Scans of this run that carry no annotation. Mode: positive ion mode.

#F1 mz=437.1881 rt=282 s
strong (>30%): 437.1865
medium (5-30%): 303.1100 148.9904 130.9787 110.0463
weak (<5%): 274.1440 261.0165 245.1122 223.0331 167.0033 150.9917 136.0539 129.0807 120.0582 115.0652 95.0575 70.0348

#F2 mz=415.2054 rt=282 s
strong (>30%): 119.0618
medium (5-30%): 168.9984 135.0588 133.0407 130.9780 120.0643 107.0607 70.0352
weak (<5%): 249.0717 167.0097 150.9858 117.0454

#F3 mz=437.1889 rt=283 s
strong (>30%): 437.1885
medium (5-30%): 303.1092 148.9924 129.0801 70.0355
weak (<5%): 435.2599 235.0710 217.1156 209.0630 167.0021 136.0552 130.9783 123.0560 120.0569 110.0465

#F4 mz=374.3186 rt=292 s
strong (>30%): 255.2187
medium (5-30%): 374.3192 331.9434 256.2260 223.0334 167.0030 148.9918 130.9796
weak (<5%): 351.9520 334.9236 291.9313 271.9238 151.1284 118.9766 112.9647 98.9496

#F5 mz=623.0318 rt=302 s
strong (>30%): 623.0316 558.0152 540.0039 477.9850
medium (5-30%): 541.0070 475.9899 457.9776 455.9836 415.9668 413.9713 393.9644 373.9569 351.9516 331.9451 289.9318
weak (<5%): 287.9359 269.9235 125.9684

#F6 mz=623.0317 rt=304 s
strong (>30%): 623.0320 558.0150 540.0040 477.9850
medium (5-30%): 541.0073 475.9899 457.9807 455.9829 415.9660 413.9711 393.9641 351.9509 331.9446 290.9166 289.9332
weak (<5%): 373.9573 353.9465 269.9247

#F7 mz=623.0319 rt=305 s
strong (>30%): 623.0315 558.0151 540.0045 477.9854
medium (5-30%): 541.0066 475.9899 457.9794 455.9828 415.9675 413.9720 393.9643 353.9472 351.9522 331.9441 289.9324 269.9250
weak (<5%): 373.9572 333.9400

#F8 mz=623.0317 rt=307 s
strong (>30%): 623.0317 558.0152 540.0034 477.9851
medium (5-30%): 541.0075 475.9902 457.9788 455.9826 415.9666 413.9711 393.9631 373.9570 353.9475 351.9519 331.9449 290.9163 289.9318 269.9244

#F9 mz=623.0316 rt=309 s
strong (>30%): 623.0311 558.0145 540.0037 477.9852
medium (5-30%): 541.0066 475.9889 457.9804 455.9832 415.9663 413.9699 393.9642 373.9560 351.9514 331.9445 290.9162 289.9318
weak (<5%): 353.9477 125.9688

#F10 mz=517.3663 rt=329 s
strong (>30%): 517.3671
weak (<5%): 349.1740

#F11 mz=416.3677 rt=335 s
strong (>30%): 297.2665
medium (5-30%): 416.3687 298.2707 283.2512
weak (<5%): 284.2561 130.9780 119.0629

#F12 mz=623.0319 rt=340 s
strong (>30%): 623.0309 558.0150 540.0037 477.9856
medium (5-30%): 541.0064 475.9897 457.9795 455.9823 415.9666 413.9706 393.9637 351.9514 331.9441 289.9318 287.9358 269.9238
weak (<5%): 353.9489 333.9399

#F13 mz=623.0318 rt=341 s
strong (>30%): 623.0320 558.0157 540.0043 477.9855
medium (5-30%): 541.0071 475.9896 457.9791 455.9829 415.9670 413.9708 393.9645 353.9475 351.9523 331.9443 289.9319 287.9361
weak (<5%): 373.9570 329.9477

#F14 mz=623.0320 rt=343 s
strong (>30%): 623.0315 558.0150 540.0035 477.9851
medium (5-30%): 541.0060 475.9904 457.9800 455.9825 415.9664 413.9710 393.9640 373.9563 351.9514 331.9440 289.9316 287.9349
weak (<5%): 290.9164 269.9247

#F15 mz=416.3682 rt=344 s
strong (>30%): 312.2876 311.2851 132.0793
medium (5-30%): 416.3665 150.0904 114.0665
weak (<5%): 413.2769 313.2892 251.0300 133.0810 88.0492

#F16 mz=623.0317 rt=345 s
strong (>30%): 623.0316 558.0154 540.0034 477.9855
medium (5-30%): 541.0048 475.9894 457.9788 455.9820 415.9668 413.9707 393.9638 373.9561 353.9478 351.9518 331.9450 289.9312 287.9365
weak (<5%): 269.9243

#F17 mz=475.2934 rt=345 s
strong (>30%): 363.1636 307.0989 251.0329
medium (5-30%): 364.1671 308.1002 252.0356
weak (<5%): 419.2269 325.1072 147.0973

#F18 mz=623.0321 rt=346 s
strong (>30%): 623.0319 558.0143 540.0037 477.9857
medium (5-30%): 541.0072 475.9901 457.9773 455.9835 415.9669 413.9701 393.9630 351.9507 331.9453 289.9309
weak (<5%): 478.9821 395.9584 329.9499 269.9240

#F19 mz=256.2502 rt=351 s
strong (>30%): 256.2495
medium (5-30%): 130.1071 116.0842 102.0653 88.0494
weak (<5%): 158.1351

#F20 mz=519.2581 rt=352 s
strong (>30%): 519.2581
medium (5-30%): 517.3602 363.1633

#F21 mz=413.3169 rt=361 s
strong (>30%): 413.3175
medium (5-30%): 312.2845 311.2831 299.2511

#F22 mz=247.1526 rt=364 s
strong (>30%): 124.0632
medium (5-30%): 165.0936 154.0515 148.0661 125.0665 120.0577 107.0356 98.0338
weak (<5%): 103.0314

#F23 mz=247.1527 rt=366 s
strong (>30%): 148.0667 124.0635
medium (5-30%): 165.0945 154.0527 153.0463 125.0666 120.0572 107.0365
weak (<5%): 108.0396 98.0343

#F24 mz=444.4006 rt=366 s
strong (>30%): 311.2850
medium (5-30%): 444.4026 325.3016 312.2866
weak (<5%): 95.0594

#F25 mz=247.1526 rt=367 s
strong (>30%): 124.0636
medium (5-30%): 165.0960 154.0523 148.0659 120.0580 107.0338
weak (<5%): 125.0670 83.0327

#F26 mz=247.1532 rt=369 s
strong (>30%): 148.0644 124.0639
medium (5-30%): 165.0946 154.0544 153.0449 125.0674 120.0578 107.0345
weak (<5%): 83.0344

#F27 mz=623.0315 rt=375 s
strong (>30%): 623.0314 558.0154 540.0038 477.9848
medium (5-30%): 541.0060 475.9898 457.9807 455.9827 415.9667 413.9711 393.9642 373.9548 351.9526 331.9450 290.9173 289.9325
weak (<5%): 353.9470 125.9688

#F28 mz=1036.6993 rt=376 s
strong (>30%): 1036.6947 686.4530 685.4512 483.3396 441.2654 227.1633
medium (5-30%): 923.6095 597.4282 596.4287 578.4182 554.3533 395.2549 370.2486 352.2419 342.1943 328.1774 245.1693 86.0692

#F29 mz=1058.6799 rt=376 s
strong (>30%): 1058.6796
weak (<5%): 509.4483

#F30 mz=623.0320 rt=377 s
strong (>30%): 623.0315 558.0156 540.0034 477.9861
medium (5-30%): 541.0059 475.9897 457.9781 455.9822 415.9659 413.9710 393.9636 353.9475 351.9515 331.9456 290.9162 289.9320 287.9367 269.9250

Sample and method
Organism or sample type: Staphylococcus sp.
Instrument: impact HD
Preparation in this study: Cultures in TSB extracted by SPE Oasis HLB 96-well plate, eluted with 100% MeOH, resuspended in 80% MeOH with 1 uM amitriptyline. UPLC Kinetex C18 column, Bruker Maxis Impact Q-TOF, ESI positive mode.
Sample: setting: human skin isolate; medium: TSB; material: culture extract of skin isolate; extract: SPE HLB, 100% MeOH elution
Title: Human Skin Microbiome Isolates
